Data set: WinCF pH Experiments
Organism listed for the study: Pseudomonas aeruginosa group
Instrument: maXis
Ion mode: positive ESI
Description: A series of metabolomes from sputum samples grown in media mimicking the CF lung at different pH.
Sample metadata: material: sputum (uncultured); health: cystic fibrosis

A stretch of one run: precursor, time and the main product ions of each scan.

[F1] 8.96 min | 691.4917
High (33-100%): [184.0721]
Mid (8-33%): [217.1100; 127.0743; 249.2480; 183.2169; 691.4945; 283.1140; 222.1213; 394.3767; 393.2919]

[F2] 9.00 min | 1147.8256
High (33-100%): [675.5137; 676.5164; 494.5652]
Mid (8-33%): [725.5590; 1087.6783; 618.5179; 313.2767; 677.5255; 496.5638; 604.5320]

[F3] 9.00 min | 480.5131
High (33-100%): [480.5137]
Mid (8-33%): [222.1080]
Low (0-8%): [167.1105; 464.5208; 256.2633; 226.2515; 223.1157; 166.1238; 114.0941; 223.2042]

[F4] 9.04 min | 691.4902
High (33-100%): [184.0729; 691.4867]
Mid (8-33%): [689.5151; 134.1063; 97.0699; 127.0408; 688.5143; 496.5501; 319.2613; 378.2888]

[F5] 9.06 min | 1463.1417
High (33-100%): [808.5814; 810.5970]
Mid (8-33%): [809.5913; 806.5829; 807.5671; 184.0720; 704.5752; 811.6010; 808.7067; 725.5645]

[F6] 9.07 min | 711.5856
High (33-100%): [184.0722]
Mid (8-33%): [666.4764; 185.0786; 542.4877; 186.0774; 146.9799; 707.8842]
Low (0-8%): [183.8228; 159.1142; 293.2266]

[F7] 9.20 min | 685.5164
High (33-100%): [173.1521; 231.1965; 325.1650; 185.1321; 115.1104]
Mid (8-33%): [233.1770; 437.2894; 465.3458; 289.2305; 251.0902]

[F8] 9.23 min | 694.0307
High (33-100%): [173.1524; 214.1554; 243.1756; 184.0711; 117.0902; 289.2329; 233.1736; 115.1132; 269.7193; 175.1341]

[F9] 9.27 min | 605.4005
High (33-100%): [605.4042; 225.0767]
Mid (8-33%): [322.1613; 207.0620; 545.3812; 603.4382; 226.0782; 547.3862; 179.0649; 276.1547]

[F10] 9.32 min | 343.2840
High (33-100%): [184.0726; 341.3585]
Mid (8-33%): [264.2672; 124.9986; 341.3195; 340.3536; 277.2877; 285.1409; 265.2696; 281.2840]

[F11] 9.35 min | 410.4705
High (33-100%): [410.4714]
Mid (8-33%): [244.2639; 226.2550; 254.2427; 394.4119; 154.9345; 158.1877; 137.1312; 125.0589; 164.9562]

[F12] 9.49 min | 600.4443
High (33-100%): [225.0742]
Mid (8-33%): [207.0619; 161.0571; 226.0774; 243.0877; 321.2398; 192.1369; 281.1362; 311.3052; 299.1471]

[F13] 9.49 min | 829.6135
High (33-100%): [184.0722]
Mid (8-33%): [829.6119; 185.0745]
Low (0-8%): [492.3723; 495.4158; 494.5660; 493.3764; 647.5046; 361.1698; 410.4680]

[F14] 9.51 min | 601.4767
High (33-100%): [601.4768; 225.0740; 321.2381; 207.0636]
Mid (8-33%): [179.0674; 322.2417; 281.1381; 264.1228; 225.1002; 282.1418]

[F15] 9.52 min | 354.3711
High (33-100%): [184.0722; 264.2669]
Mid (8-33%): [265.2686; 125.0000; 284.2936; 185.0740; 267.2839]
Low (0-8%): [93.0601; 135.1139; 266.2820]

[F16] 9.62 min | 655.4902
High (33-100%): [655.4851]
Mid (8-33%): [397.2866; 225.1754; 368.4132; 379.2587; 345.2007; 144.1079; 256.0688; 424.2715; 141.0698]

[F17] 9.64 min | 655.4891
High (33-100%): [655.4888]
Mid (8-33%): [377.2639; 653.4878; 190.1010; 321.2416; 95.0884; 287.3069; 644.5703; 375.2405; 525.4987]

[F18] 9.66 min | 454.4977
High (33-100%): [454.4962]
Mid (8-33%): [258.2829; 282.3185; 133.1022; 148.1304; 240.2302; 116.1049; 198.2215; 149.1288; 227.2525]

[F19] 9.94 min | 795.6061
High (33-100%): [184.0714; 725.5544]
Mid (8-33%): [494.5673; 222.1361; 753.4896; 337.2761; 668.4922; 453.3366; 655.5767; 174.1622]

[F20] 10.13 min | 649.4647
High (33-100%): [264.2675; 647.4454; 649.4634; 265.2693]
Mid (8-33%): [213.0745; 252.2632; 262.2508; 262.1072; 280.1145; 535.3199]

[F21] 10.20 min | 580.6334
High (33-100%): [254.2847; 282.3133; 492.5444]
Mid (8-33%): [266.2822; 240.2653; 578.6458; 521.5863; 510.5614; 464.5193; 264.2934]

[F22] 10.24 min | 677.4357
High (33-100%): [184.0723]
Mid (8-33%): [675.4990; 677.4309; 133.0898; 255.1065; 183.9684; 537.5327; 225.0877; 675.6568; 58.8919]

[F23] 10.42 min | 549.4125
High (33-100%): [549.4055; 355.2818; 383.3128; 254.2852; 282.3166; 377.2655; 464.5199; 492.5584]
Mid (8-33%): [405.2879; 127.1115]

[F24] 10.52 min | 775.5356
High (33-100%): [184.0724; 385.2721]
Mid (8-33%): [494.5659; 386.2767; 635.5253; 390.2724; 775.5311; 186.0750; 267.0850; 387.2856]

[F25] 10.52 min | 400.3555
High (33-100%): [400.3562]
Mid (8-33%): [297.2026; 345.2870; 155.1899; 327.2168; 106.0663]
Low (0-8%): [262.2199; 123.1152; 379.9613; 289.1703]

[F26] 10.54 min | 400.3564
High (33-100%): [400.3572]
Mid (8-33%): [384.3333; 124.9972; 172.1305]
Low (0-8%): [217.1553; 291.1617; 312.9678; 357.3586; 245.1765; 121.1012]

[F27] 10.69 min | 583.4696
High (33-100%): [282.3152; 254.2828; 583.4686; 492.5464; 493.5470]
Mid (8-33%): [217.0941; 283.3158; 255.2879; 581.4786; 303.2341]

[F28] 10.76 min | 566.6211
High (33-100%): [282.3141; 284.2946; 268.2964; 283.3156; 300.2905]
Mid (8-33%): [510.5556; 520.5831; 564.5222; 285.2946; 282.2758]

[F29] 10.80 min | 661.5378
High (33-100%): [661.5389]
Mid (8-33%): [538.5868; 124.0835; 438.5139; 175.1377; 599.4915; 247.2168; 125.0997; 188.1175; 164.0114]

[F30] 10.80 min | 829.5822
High (33-100%): [184.0716; 829.5789; 438.5058]
Mid (8-33%): [283.2573; 239.1083; 158.9696; 540.6138; 827.6005; 768.5090; 184.0961]
